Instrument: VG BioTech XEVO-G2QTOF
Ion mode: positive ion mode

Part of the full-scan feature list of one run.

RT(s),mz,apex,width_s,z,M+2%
205,175.144,3.5e2,1,-,-
205,179.071,4.5e2,1,-,-
205,110.019,3.8e2,1,-,-
206,440.045,3.6e2,1,-,-
206,208.065,7.2e2,0,-,-
206,179.068,4.3e2,3,-,-
206,369.119,3.7e2,1,-,-
206,154.991,3.6e2,2,-,-
206,175.149,3.4e2,1,-,-
206,189.127,7.4e2,2,-,-
206,226.079,3.5e2,1,-,-
206,130.967,5.8e2,5,-,-
206,291.177,3.6e2,2,-,-
206,440.112,3.6e2,1,-,-
206,443.100,4.5e2,1,-,-
206,443.090,3.8e2,1,-,-
206,128.953,4.0e2,1,-,-
207,194.067,8.2e2,3,-,-
207,225.145,4.4e2,1,-,-
207,355.114,7.5e2,1,-,-
207,194.130,6.9e2,2,-,-
207,175.115,5.1e2,2,-,-
207,182.065,9.7e2,2,-,-
207,169.978,6.6e2,2,-,-
207,177.057,5.8e2,2,-,-
207,177.054,5.4e2,2,-,-
207,128.951,5.1e2,3,-,-
207,201.055,3.9e2,1,-,-
207,171.992,3.8e2,2,-,-
207,325.106,4.5e2,3,-,-
207,741.227,3.6e2,1,-,-
207,595.160,4.4e2,1,-,-
207,356.126,4.1e2,2,-,-
207,209.154,7.3e2,2,-,-
207,355.125,6.1e2,1,-,-
208,210.009,8.6e2,3,-,-
208,343.119,4.4e2,1,-,-
208,341.139,8.1e2,2,-,-
208,194.064,4.2e2,1,-,-
208,373.130,3.8e2,2,-,-
